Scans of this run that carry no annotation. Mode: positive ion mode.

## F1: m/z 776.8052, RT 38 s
mz:90.9774 ab:240
mz:164.9206 ab:435
mz:232.9086 ab:916
mz:300.8953 ab:1000
mz:322.8645 ab:302
mz:362.8601 ab:910
mz:368.8827 ab:477
mz:390.8545 ab:376
mz:412.8372 ab:336
mz:430.8471 ab:597
mz:436.8707 ab:500
mz:480.8256 ab:521
mz:504.8594 ab:298
mz:548.8164 ab:538

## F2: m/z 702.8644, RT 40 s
mz:90.9773 ab:378
mz:158.9643 ab:455
mz:226.9517 ab:1000
mz:294.9389 ab:63
mz:362.9267 ab:233
mz:430.9139 ab:65

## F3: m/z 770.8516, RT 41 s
mz:90.9773 ab:358
mz:158.9643 ab:460
mz:226.9518 ab:1000
mz:294.9395 ab:46
mz:362.9269 ab:229
mz:430.9145 ab:139

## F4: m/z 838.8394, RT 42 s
mz:90.9772 ab:209
mz:158.9641 ab:334
mz:226.9517 ab:1000
mz:294.9401 ab:56
mz:362.9264 ab:287
mz:430.9144 ab:315
mz:498.9008 ab:44

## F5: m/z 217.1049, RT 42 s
mz:80.9485 ab:361
mz:90.9772 ab:110
mz:188.9697 ab:11
mz:217.1049 ab:1000

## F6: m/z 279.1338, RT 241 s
mz:124.0759 ab:161
mz:149.0235 ab:283
mz:173.0965 ab:49
mz:192.1022 ab:59
mz:202.0869 ab:52
mz:219.1126 ab:87
mz:234.1120 ab:103
mz:237.1239 ab:51
mz:247.1082 ab:161
mz:247.1442 ab:58
mz:261.1230 ab:356
mz:261.1541 ab:100
mz:262.1083 ab:101
mz:279.1324 ab:1000

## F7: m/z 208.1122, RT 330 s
mz:84.9603 ab:344
mz:102.9707 ab:124
mz:120.9810 ab:94
mz:125.9864 ab:60
mz:138.9912 ab:11
mz:143.9969 ab:209
mz:149.0596 ab:11
mz:162.0074 ab:30
mz:167.0128 ab:42
mz:208.1122 ab:1000

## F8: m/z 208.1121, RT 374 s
mz:84.9603 ab:181
mz:102.9707 ab:54
mz:120.9811 ab:46
mz:125.9865 ab:27
mz:138.9917 ab:7
mz:143.9969 ab:102
mz:149.0597 ab:6
mz:162.0076 ab:15
mz:167.0128 ab:21
mz:193.0888 ab:7
mz:208.1123 ab:1000

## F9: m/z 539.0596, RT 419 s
mz:107.0497 ab:39
mz:135.0443 ab:38
mz:150.0676 ab:350
mz:151.0756 ab:121
mz:276.9721 ab:1000

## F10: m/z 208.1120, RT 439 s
mz:84.9603 ab:750
mz:102.9707 ab:255
mz:120.0810 ab:750
mz:120.9810 ab:219
mz:125.9865 ab:132
mz:138.9915 ab:33
mz:143.9968 ab:454
mz:149.0595 ab:23
mz:162.0072 ab:61
mz:167.0128 ab:102
mz:208.1125 ab:1000

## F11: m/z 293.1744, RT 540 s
mz:98.9845 ab:40
mz:107.0856 ab:38
mz:145.1013 ab:27
mz:149.0958 ab:76
mz:159.1171 ab:36
mz:201.1639 ab:75
mz:215.1422 ab:34
mz:229.1590 ab:134
mz:233.1172 ab:33
mz:233.1537 ab:79
mz:247.1696 ab:90
mz:257.1530 ab:53
mz:275.1641 ab:155
mz:293.1725 ab:1000

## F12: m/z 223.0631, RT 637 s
mz:91.0583 ab:91
mz:149.0234 ab:346
mz:207.0314 ab:129
mz:208.1085 ab:143
mz:209.0124 ab:50
mz:223.0639 ab:1000

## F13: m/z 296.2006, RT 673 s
mz:93.0578 ab:80
mz:132.0798 ab:43
mz:148.8274 ab:38
mz:184.0759 ab:92
mz:200.1077 ab:74
mz:222.1291 ab:41
mz:225.1149 ab:110
mz:226.1230 ab:246
mz:229.0384 ab:41
mz:240.1377 ab:124
mz:256.0925 ab:67
mz:263.1673 ab:65
mz:296.2012 ab:1000

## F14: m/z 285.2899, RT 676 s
mz:100.0761 ab:82
mz:156.1385 ab:824
mz:172.1696 ab:785
mz:173.1734 ab:1000

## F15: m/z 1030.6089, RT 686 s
mz:181.0488 ab:83
mz:192.9367 ab:58
mz:209.1174 ab:329
mz:237.1120 ab:1000
mz:287.8833 ab:59
mz:293.1749 ab:405
mz:619.8936 ab:51
mz:703.3990 ab:127
mz:995.5645 ab:94
mz:1020.7753 ab:61

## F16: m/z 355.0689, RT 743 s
mz:91.0580 ab:1000
mz:100.0410 ab:43
mz:114.0735 ab:203
mz:116.0081 ab:40
mz:213.0215 ab:40
mz:268.9766 ab:208
mz:285.0097 ab:805
mz:303.0197 ab:332
mz:315.2547 ab:42
mz:355.0704 ab:689

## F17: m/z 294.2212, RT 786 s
mz:80.9487 ab:77
mz:90.9771 ab:53
mz:115.9646 ab:40
mz:169.8820 ab:44
mz:184.8895 ab:55
mz:204.8952 ab:126
mz:219.8825 ab:34
mz:220.8903 ab:74
mz:230.8745 ab:150
mz:248.8853 ab:54
mz:253.8910 ab:36
mz:270.8690 ab:81
mz:288.8790 ab:145
mz:294.2219 ab:1000

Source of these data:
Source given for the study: environmental samples
Mass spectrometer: Q Exactive
Preparation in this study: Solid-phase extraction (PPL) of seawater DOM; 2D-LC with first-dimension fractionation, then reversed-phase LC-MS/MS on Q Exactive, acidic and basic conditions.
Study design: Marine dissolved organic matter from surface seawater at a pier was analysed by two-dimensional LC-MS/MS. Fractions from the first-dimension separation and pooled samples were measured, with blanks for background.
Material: seawater dissolved organic matter
Method: acidic mobile phase
Setting: surface seawater, pier
Title: 2D-DOM I
MassIVE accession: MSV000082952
